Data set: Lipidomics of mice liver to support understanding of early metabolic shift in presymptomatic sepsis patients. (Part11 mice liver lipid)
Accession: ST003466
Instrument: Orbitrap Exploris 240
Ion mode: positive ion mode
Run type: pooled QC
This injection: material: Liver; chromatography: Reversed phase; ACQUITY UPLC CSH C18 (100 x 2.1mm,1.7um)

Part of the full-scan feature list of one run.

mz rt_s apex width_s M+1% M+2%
690.138 211 5.5e5 3 54 43
368.425 212 1.3e6 4 31 -
546.407 212 7.4e5 3 47 -
473.318 212 5.1e5 3 - -
759.230 213 3.0e5 7 - -
202.078 214 4.1e6 3 12 -
580.192 214 3.1e6 3 - -
581.193 214 1.9e6 3 54 20
503.107 214 1.7e6 5 42 36
559.074 214 1.5e6 3 45 47
564.160 214 1.1e6 3 - -
203.086 214 8.0e5 4 - -
565.161 214 7.6e5 3 - -
543.100 214 6.0e5 3 47 37
553.161 214 3.9e5 5 - -
299.062 214 4.4e6 5 - -
223.064 214 2.2e6 5 - -
297.082 214 2.0e6 6 21 15
281.052 214 1.2e6 5 - -
225.043 214 9.8e5 3 - -
300.061 214 9.7e5 5 - -
658.227 214 8.0e5 5 31 -
552.160 214 6.1e5 5 - -
866.209 214 4.3e5 5 48 -
248.059 214 2.9e5 3 - -
301.058 215 6.8e5 5 - -
632.194 215 4.9e5 12 - -
839.179 215 4.9e5 5 84 -
838.177 215 4.6e5 4 - -
803.141 215 3.6e5 5 - -
804.142 215 3.4e5 3 - -
688.199 215 3.3e5 3 - -
852.230 216 4.4e5 5 77 60
355.070 216 4.2e6 3 27 16
499.107 216 1.0e6 3 39 28
483.134 216 6.4e5 3 46 24
506.209 216 4.7e5 3 35 -
723.588 218 2.1e6 4 47 13
688.162 218 1.5e6 5 61 46
362.298 218 1.2e6 4 46 -
716.193 218 4.8e5 5 69 49
562.402 219 3.0e5 4 34 -
838.559 220 3.8e5 3 47 -
504.360 220 2.7e6 3 - -
476.329 220 1.8e6 3 - -
459.302 220 1.7e6 3 31 -
518.376 220 7.0e5 2 - -
540.426 222 3.4e6 3 - -
374.100 224 3.1e6 6 - -
519.139 224 4.2e6 5 - -
227.450 224 4.2e6 5 - -
227.022 224 3.3e6 5 - -
268.978 224 3.0e6 5 - -
716.228 225 3.9e6 6 69 -
225.060 225 3.3e6 6 - -
651.146 225 3.2e6 4 - -
743.241 225 2.9e6 5 - -
634.151 227 3.7e6 4 - -
649.123 227 3.5e6 3 - -
388.394 228 1.2e6 55 - -
719.228 228 7.6e5 4 - -
354.409 229 5.3e5 3 - -
572.422 229 7.0e5 3 - -
854.228 229 5.0e5 4 - -
740.221 229 4.3e5 4 - -
499.334 230 3.3e5 4 - -
612.164 231 1.3e6 5 63 42
670.153 232 7.3e5 3 - -
671.154 232 5.3e5 3 - -
669.154 233 8.1e5 3 - -
709.148 233 8.0e5 3 61 40
492.193 233 4.0e5 5 - -
736.221 233 3.0e5 3 - -
774.564 233 2.9e5 5 65 -
340.394 234 1.1e6 5 21 -
338.342 235 1.8e6 4 24 -
860.545 235 3.3e5 4 66 -
624.520 235 2.9e5 3 36 -
716.193 236 1.6e6 6 61 50
744.224 237 1.2e6 4 67 58
612.163 239 8.9e5 6 - -
838.556 241 3.1e5 8 52 -
822.147 241 4.3e6 5 74 63
669.154 241 3.0e6 3 60 45
709.147 241 2.0e6 5 68 47
760.254 241 1.9e6 4 76 57
746.238 241 1.9e6 3 65 44
850.178 241 1.5e6 5 73 61
725.120 241 9.5e5 4 66 48
805.120 241 5.2e5 4 65 60
586.438 241 4.0e5 4 47 -
864.194 241 3.7e5 5 - -
878.210 241 3.0e5 5 - -
879.210 241 2.8e5 4 65 39
865.195 242 3.3e5 5 - -
866.193 242 3.0e5 4 39 43
836.543 242 1.3e6 5 55 -
819.517 242 3.0e5 5 33 -
429.089 243 6.1e5 6 45 23
566.213 243 4.3e5 5 45 -
538.181 244 3.5e6 5 55 34
598.149 244 1.3e6 3 - -
880.261 244 3.5e5 5 89 60
852.230 244 2.8e6 5 76 65
664.286 245 1.1e6 5 66 41
606.476 246 4.2e5 5 - -
505.086 246 3.2e6 4 47 32
707.169 246 2.7e6 4 68 43
723.142 246 2.3e6 5 67 57
577.127 246 2.1e6 4 50 36
685.185 246 2.0e6 5 66 49
489.055 246 1.4e6 4 43 28
746.260 246 8.7e5 4 - -
446.120 246 8.2e5 6 - -
684.202 246 7.5e5 4 - -
637.184 246 7.3e5 3 47 -
613.164 246 5.4e5 4 - -
312.326 246 4.2e5 3 - -
288.922 246 3.5e5 51 - -
716.228 247 6.4e5 7 - -
373.098 248 8.7e5 3 - -
203.086 248 8.4e5 6 - -
601.181 248 6.0e5 4 - -
415.037 248 4.7e5 4 - -
356.070 248 3.1e5 8 - -
503.107 248 3.1e6 5 41 27
638.270 248 2.8e6 5 51 35
299.062 248 2.1e6 5 27 21
617.153 248 1.5e6 4 47 51
599.150 248 1.2e6 4 - -
600.147 248 8.4e5 8 38 -
579.197 248 8.3e5 3 36 66
209.103 248 8.3e5 4 - -
536.165 248 7.4e5 4 - -
633.150 248 7.4e5 11 55 50
281.053 248 7.1e5 5 - -
659.224 248 6.8e5 6 - -
623.236 248 6.6e5 5 - -
622.237 248 6.2e5 4 - -
223.060 248 5.1e5 3 - -
611.239 248 4.0e5 4 - -
223.067 248 4.0e5 3 - -
778.915 248 3.7e5 6 - -
227.451 248 3.2e5 6 - -
350.893 248 2.9e5 11 - -
593.158 249 1.6e6 5 - -
597.173 249 1.4e6 3 - -
372.101 249 1.3e6 5 - -
594.158 249 1.0e6 5 - -
652.285 249 6.9e5 5 - -
419.316 249 5.3e5 18 - -
610.239 249 4.7e5 4 - -
464.373 249 3.6e5 15 - -
503.887 250 1.7e6 5 60 -
649.124 250 7.2e5 11 65 46
336.260 250 3.3e5 3 - -
822.146 250 3.9e6 4 74 63
850.178 250 1.0e6 3 78 71
1006.766 250 4.9e5 3 - -
878.209 250 4.6e5 4 - -
441.298 250 3.8e5 18 - -
864.194 250 3.5e5 3 - -
764.179 251 6.5e5 16 - -
431.068 253 3.6e5 13 - -
852.230 254 1.8e6 5 77 68
686.187 254 1.5e6 5 - -
687.186 254 1.1e6 5 35 -
707.169 254 9.9e5 5 72 48
685.187 255 2.0e6 5 - -
758.276 255 1.5e6 5 69 50
723.143 255 1.0e6 5 67 66
505.087 255 9.1e5 5 54 32
521.117 255 4.3e5 5 49 30
880.261 255 3.1e5 5 82 64
567.213 256 3.2e5 5 55 -
538.181 257 3.3e6 5 50 31
566.213 257 5.4e5 5 - -
223.064 257 4.9e5 13 - -
431.105 257 4.8e5 4 34 24
598.148 258 1.1e6 5 53 40
926.249 260 3.8e5 5 86 -
670.468 260 8.3e5 4 44 -
726.530 260 7.8e5 4 65 18
698.499 260 4.2e5 3 48 -
764.108 260 3.2e5 5 - -
764.270 260 3.0e5 6 - -
788.196 261 1.1e6 7 79 -
776.195 261 6.2e5 6 65 54
864.194 261 3.4e5 7 - -
866.193 261 3.4e5 4 - -
714.250 262 1.8e6 4 71 46
850.178 262 1.4e6 5 85 83
429.089 262 9.4e5 12 40 25
878.210 262 4.7e5 5 65 74
865.195 262 3.1e5 7 - -
711.111 262 3.1e5 8 - -
804.227 262 3.2e6 7 - -
727.143 262 2.8e6 7 64 56
805.228 262 2.7e6 7 - -
806.226 262 2.3e6 6 45 28
